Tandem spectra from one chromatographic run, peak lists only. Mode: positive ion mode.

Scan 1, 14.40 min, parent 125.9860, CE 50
(51.5500) 51
(84.9600) 85
(108.0438) 100

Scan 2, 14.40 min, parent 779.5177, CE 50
(422.7468) 100

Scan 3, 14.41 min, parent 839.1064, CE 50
(110.0713) 100
(120.0809) 50
(516.0132) 46
(558.2626) 43

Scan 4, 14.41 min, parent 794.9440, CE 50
(506.6087) 100
(748.1885) 93

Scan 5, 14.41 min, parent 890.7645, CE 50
(400.1638) 24
(467.1884) 26
(484.2889) 24
(553.3111) 52
(607.3606) 21
(637.3258) 27
(654.3573) 99
(655.3631) 31
(656.3690) 33
(749.4302) 22
(767.4422) 100
(768.4494) 31
(820.4819) 27
(866.5130) 47

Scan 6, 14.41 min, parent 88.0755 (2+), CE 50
(43.0179) 24
(58.9894) 9
(66.4738) 9
(69.9689) 11
(69.9936) 10
(70.0652) 57
(71.0489) 16
(88.0757) 100
(100.1302) 10
(126.8290) 12
(132.8486) 9
(175.5512) 9

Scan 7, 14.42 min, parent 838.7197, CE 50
(108.8827) 41
(110.0714) 100
(112.0784) 31
(113.1367) 31
(120.0808) 34
(136.0759) 37
(441.7294) 34

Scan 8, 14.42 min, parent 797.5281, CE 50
(467.1857) 38
(484.2883) 43
(538.2238) 41
(553.3120) 71
(636.8463) 36
(654.3577) 100
(716.4384) 39
(767.4427) 64

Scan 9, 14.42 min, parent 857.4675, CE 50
(1665.5967) 100
(4780.0933) 87

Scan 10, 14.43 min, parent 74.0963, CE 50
(46.0651) 11
(74.0964) 100

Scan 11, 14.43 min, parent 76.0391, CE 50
(43.6586) 39
(47.6485) 39
(57.9762) 42
(60.1242) 40
(76.0394) 100

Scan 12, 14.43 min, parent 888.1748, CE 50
(104.2815) 50
(110.0714) 100
(121.5864) 49
(169.5660) 44
(202.3354) 42
(228.4263) 69
(431.1953) 45
(761.1788) 48

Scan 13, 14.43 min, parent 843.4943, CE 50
(475.0793) 100
(553.3086) 88
(654.3608) 92
(818.1341) 95
(841.2537) 97

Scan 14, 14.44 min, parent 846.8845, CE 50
(404.8711) 96
(415.3123) 91
(473.0575) 85
(480.9142) 85
(482.3834) 100
(489.6846) 87
(570.4153) 91
(582.6846) 85
(690.1467) 93
(707.3236) 87
(722.1420) 90
(724.3314) 85
(767.4633) 89
(773.6724) 89

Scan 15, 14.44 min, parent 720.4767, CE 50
(115.0725) 81
(165.9418) 79
(198.0885) 87
(205.9156) 100

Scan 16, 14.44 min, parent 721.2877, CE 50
(1174.6254) 100
(1827.8815) 97

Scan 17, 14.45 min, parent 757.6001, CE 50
(545.3033) 70
(654.3585) 100

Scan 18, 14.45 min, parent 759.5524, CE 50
(760.0518) 87
(780.5789) 85
(994.2512) 88
(2285.7158) 78
(2293.8718) 84
(4837.0591) 100

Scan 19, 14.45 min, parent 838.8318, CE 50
(91.0541) 39
(110.0713) 100
(129.1023) 66
(328.7553) 35

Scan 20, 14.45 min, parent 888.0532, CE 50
(110.0714) 100
(120.0813) 71
(129.1014) 46
(338.3021) 57

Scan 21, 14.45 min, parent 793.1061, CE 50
(84.5836) 100
(109.5724) 86
(111.7301) 83
(274.6618) 91
(573.9406) 86
(781.1774) 86

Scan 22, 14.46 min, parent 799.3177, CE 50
(483.2727) 72
(486.5559) 78
(654.3507) 100
(671.6158) 78
(767.4387) 85

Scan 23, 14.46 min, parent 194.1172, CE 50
(58.0651) 31
(107.0495) 23
(135.0445) 100
(194.1179) 92

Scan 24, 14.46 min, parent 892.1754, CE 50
(408.1364) 72
(454.1429) 76
(475.0772) 78
(498.8576) 73
(515.1854) 84
(521.3702) 82
(538.2169) 89
(654.0667) 100
(665.2383) 75
(674.0746) 89
(690.5739) 73
(696.3193) 79
(773.1761) 86
(829.4307) 72

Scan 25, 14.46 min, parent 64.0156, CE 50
(59.4658) 100

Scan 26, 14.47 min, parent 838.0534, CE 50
(409.0706) 99
(436.9912) 100

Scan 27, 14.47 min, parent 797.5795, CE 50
(551.8883) 43
(637.3301) 46
(654.3591) 76
(690.3670) 47
(728.9067) 65
(734.4034) 47
(767.4427) 100
(792.4299) 52
(793.1089) 52

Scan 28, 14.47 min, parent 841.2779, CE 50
(467.1857) 35
(538.2233) 26
(553.3054) 49
(636.8424) 28
(637.3333) 41
(654.3565) 93
(655.3571) 29
(656.3667) 45
(749.4336) 26
(767.4423) 100
(768.4398) 34
(772.4247) 49
(795.4107) 36
(820.4888) 40

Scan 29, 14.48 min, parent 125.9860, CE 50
(41.7487) 36
(84.9597) 65
(88.5064) 30
(106.7983) 27
(108.0445) 100
(113.3436) 35
(113.7020) 30

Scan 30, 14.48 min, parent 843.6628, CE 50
(654.3617) 91
(839.9328) 100

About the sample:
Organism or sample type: Homo sapiens (uninfected)
Acquired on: Thermo Orbitrap Exploris 240
Run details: health: uninfected; time: 8 h; treatment: vehicle (DMSO); material: red blood cells; chromatography: HILIC; Atlantis Premier BEH Z-HILIC (100 x 2.1mm, 1.7um)
Project: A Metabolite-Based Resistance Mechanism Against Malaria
